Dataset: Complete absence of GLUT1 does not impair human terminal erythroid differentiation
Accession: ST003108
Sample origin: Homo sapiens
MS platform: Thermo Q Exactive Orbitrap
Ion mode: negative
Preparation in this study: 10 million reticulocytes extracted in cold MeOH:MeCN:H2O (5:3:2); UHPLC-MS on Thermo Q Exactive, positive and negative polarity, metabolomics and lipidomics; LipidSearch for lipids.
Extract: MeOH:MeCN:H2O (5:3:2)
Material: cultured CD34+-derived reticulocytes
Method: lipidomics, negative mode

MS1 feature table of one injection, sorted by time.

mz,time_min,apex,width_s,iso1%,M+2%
155.0815,2.68,4.1e4,16,-,-
743.1399,2.68,4.0e4,78,-,-
425.1858,2.68,3.7e4,4,-,-
453.1687,2.68,3.5e4,26,-,-
658.4076,2.68,3.4e4,5,-,-
958.6030,2.68,3.4e4,13,-,-
224.0316,2.68,3.2e4,3,-,-
295.2279,2.68,2.5e4,10,-,-
566.3833,2.69,1.9e5,3,32,-
606.3782,2.69,1.6e5,3,45,-
594.3771,2.69,1.5e5,4,-,-
397.2440,2.69,1.5e5,3,-,-
209.9485,2.69,1.5e5,19,-,-
361.2474,2.69,1.5e5,3,-,-
419.2389,2.69,1.4e5,3,-,-
266.9284,2.69,1.4e5,3,-,-
435.3147,2.69,1.3e5,3,-,-
413.2222,2.69,1.3e5,3,-,-
669.4584,2.69,1.3e5,3,-,-
355.1582,2.69,1.2e5,3,-,-
171.8844,2.69,1.2e5,18,-,-
580.3617,2.69,1.2e5,3,-,-
426.3590,2.69,1.1e5,3,-,-
515.3740,2.69,1.1e5,6,-,-
722.4617,2.69,9.3e4,4,-,-
494.3598,2.69,8.5e4,3,-,-
407.3276,2.69,7.7e4,3,-,-
615.4586,2.69,7.5e4,3,-,-
243.9529,2.69,6.5e4,19,-,-
351.2204,2.69,6.4e4,3,-,-
182.0815,2.69,5.3e4,33,-,-
239.1287,2.69,4.8e4,4,-,-
226.1446,2.69,4.5e4,10,-,-
241.1083,2.69,4.5e4,8,-,-
144.0655,2.69,4.4e4,45,-,-
243.1599,2.69,4.4e4,11,-,-
920.5872,2.69,3.7e4,3,-,-
875.1452,2.69,3.7e4,6,-,-
241.1443,2.69,3.6e4,10,-,-
197.1177,2.69,3.1e4,36,-,-
169.1223,2.69,3.0e4,18,-,-
215.1283,2.69,3.0e4,16,-,-
191.1070,2.69,2.3e4,6,-,-
150.0549,2.69,2.0e4,6,-,-
217.8777,2.70,1.8e5,19,-,-
491.3199,2.70,1.6e5,3,-,-
858.5140,2.70,1.2e5,11,56,-
283.1663,2.70,5.6e4,17,-,-
835.5536,2.70,4.8e4,12,-,-
227.1286,2.70,4.7e4,5,-,-
1027.1629,2.70,4.0e4,80,-,-
216.1237,2.70,3.6e4,82,-,-
922.6036,2.70,3.5e4,10,-,-
748.4770,2.70,3.2e4,4,-,-
271.1186,2.70,3.1e4,25,-,-
858.5515,2.70,3.1e4,11,-,-
828.5033,2.70,3.0e4,13,-,-
168.0656,2.70,3.0e4,9,-,-
188.1285,2.70,2.9e4,82,-,-
163.8392,2.70,2.9e4,5,-,-
212.1037,2.70,2.7e4,3,-,-
197.1289,2.70,2.5e4,10,-,-
141.0909,2.70,2.2e4,5,-,-
562.3514,2.71,1.9e5,3,-,-
872.5665,2.71,1.6e5,7,-,-
622.4095,2.71,1.3e5,2,41,-
856.4986,2.71,8.4e4,4,-,-
775.5610,2.71,8.3e4,4,-,-
804.5396,2.71,6.1e4,5,-,-
935.5525,2.71,4.9e4,7,-,-
910.5995,2.71,4.0e4,16,-,-
134.0460,2.71,1.8e4,5,-,-
750.4935,2.72,1.7e5,3,46,-
339.2903,2.72,1.0e5,4,-,-
932.5869,2.72,9.2e4,12,-,-
761.5451,2.72,7.4e4,2,-,-
620.3930,2.72,6.8e4,4,-,-
978.6282,2.72,6.3e4,7,41,-
886.5453,2.72,4.9e4,17,-,-
605.4064,2.73,9.1e4,2,34,-
299.0263,2.73,8.7e4,6,-,-
950.5976,2.73,8.5e4,8,55,-
709.4322,2.73,7.6e4,3,-,-
546.3180,2.73,7.6e4,2,-,-
834.5510,2.73,7.3e4,10,-,-
415.3068,2.73,7.3e4,3,-,-
938.6258,2.73,6.8e4,5,-,-
499.2920,2.74,1.7e5,2,38,-
495.3692,2.74,1.2e5,3,-,-
562.2878,2.74,1.0e5,2,-,-
431.3164,2.74,9.2e4,2,-,-
205.6353,2.74,7.5e4,3,-,-
435.3481,2.74,5.9e4,2,-,-
995.5065,2.74,5.0e4,2,-,-
611.5449,2.74,4.5e4,2,-,-
876.5608,2.74,2.3e4,4,-,-
329.1608,2.74,2.3e4,3,-,-
190.0979,2.74,2.0e4,14,-,-
477.3585,2.75,1.9e5,3,33,-
971.5061,2.75,1.3e5,3,47,-
485.2496,2.75,9.5e4,3,-,-
282.2455,2.75,6.6e4,3,-,-
624.4251,2.75,5.8e4,2,-,-
145.0495,2.75,4.6e4,2,-,-
258.9004,2.75,3.6e4,21,-,-
968.1947,2.75,2.4e4,9,-,-
171.0654,2.75,2.1e4,9,-,-
138.0184,2.75,2.0e4,6,-,-
937.6225,2.76,2.0e5,6,-,-
934.6031,2.76,1.8e5,7,54,-
518.2611,2.76,1.7e5,2,30,-
880.5926,2.76,1.7e5,3,-,-
890.5767,2.76,1.7e5,14,55,-
774.4439,2.76,1.5e5,2,36,-
255.1422,2.76,1.5e5,2,-,-
590.3831,2.76,1.3e5,3,-,-
491.2423,2.76,1.0e5,2,-,-
764.5091,2.76,8.2e4,3,-,-
947.5065,2.76,7.8e4,4,55,-
490.3304,2.76,6.3e4,3,-,-
634.4097,2.76,6.3e4,3,-,-
433.3326,2.76,5.9e4,3,-,-
870.5512,2.76,4.8e4,12,55,-
960.6184,2.76,4.4e4,12,-,-
770.3981,2.76,4.0e4,2,-,-
923.5071,2.76,3.8e4,4,-,-
519.2966,2.76,2.4e4,8,-,-
834.5871,2.76,2.3e4,3,-,-
467.3740,2.76,2.2e4,4,-,-
461.2498,2.76,2.1e4,3,-,-
231.0870,2.76,2.0e4,4,-,-
416.3132,2.77,1.7e5,2,-,-
637.4108,2.77,1.7e5,2,-,-
818.5560,2.77,1.5e5,5,51,-
888.5602,2.77,1.1e5,14,-,-
830.5562,2.77,1.1e5,6,-,-
353.3063,2.77,9.7e4,3,-,-
652.2474,2.77,9.1e4,4,48,-
571.2406,2.77,8.3e4,4,49,-
893.5418,2.77,6.7e4,4,-,-
897.5815,2.77,6.3e4,3,-,-
473.2501,2.77,5.3e4,3,64,-
379.2132,2.77,5.2e4,2,-,-
976.6122,2.77,5.1e4,5,-,-
849.5187,2.77,4.1e4,2,-,-
453.3950,2.77,3.6e4,3,-,-
784.4776,2.77,3.4e4,5,-,-
403.3072,2.77,3.4e4,3,-,-
749.4949,2.77,3.3e4,3,-,-
648.4254,2.77,2.7e4,3,-,-
549.4167,2.77,2.5e4,2,-,-
465.3578,2.77,2.5e4,3,-,-
127.0864,2.77,2.1e4,6,-,-
912.5622,2.77,1.8e4,2,-,-
299.1865,2.77,1.7e4,3,-,-
931.5745,2.78,2.2e4,8,-,-
170.0814,2.78,2.1e4,9,-,-
243.1237,2.79,1.0e5,3,-,-
427.3543,2.79,8.0e4,3,-,-
319.2643,2.79,5.3e4,2,-,-
902.5755,2.79,2.6e4,3,-,-
916.5926,2.79,1.7e5,16,-,-
423.3846,2.79,1.0e5,4,31,-
558.3653,2.79,9.6e4,2,-,-
962.6345,2.79,3.9e4,9,74,-
451.3427,2.79,3.6e4,2,-,-
383.3535,2.79,2.2e4,2,-,-
355.0895,2.79,2.1e4,3,-,-
158.0813,2.79,2.0e4,9,-,-
610.4094,2.80,1.4e5,2,38,-
461.1163,2.80,1.1e5,2,35,-
704.4518,2.80,9.1e4,3,41,-
515.2143,2.80,8.0e4,2,-,-
351.2518,2.80,6.2e4,3,-,-
596.2211,2.80,5.6e4,2,-,-
915.5795,2.80,3.7e4,18,-,-
125.0708,2.80,2.1e4,2,-,-
231.1348,2.80,1.8e4,5,-,-
973.5221,2.81,1.1e5,4,51,-
498.2575,2.81,9.2e4,4,56,-
860.5662,2.81,7.5e4,10,51,-
774.5276,2.81,5.3e4,5,54,-
678.4359,2.81,4.4e4,3,-,-
341.3062,2.81,3.9e4,4,-,-
926.5261,2.81,3.4e4,4,-,-
165.0660,2.81,2.5e4,9,-,-
415.3219,2.82,1.9e5,3,30,-
666.4360,2.82,1.3e5,3,-,-
997.5221,2.82,1.0e5,4,57,-
486.2572,2.82,8.0e4,4,61,-
475.3431,2.82,7.8e4,3,-,-
1480.8466,2.82,6.4e4,2,93,-
462.2575,2.82,5.1e4,4,55,-
419.3532,2.82,4.3e4,3,-,-
930.5719,2.82,4.3e4,17,-,-
851.5386,2.82,4.2e4,5,-,-
636.4255,2.82,3.7e4,5,-,-
922.6392,2.82,3.5e4,3,-,-
270.2156,2.82,2.1e4,9,-,-
875.1452,2.82,2.0e4,4,-,-
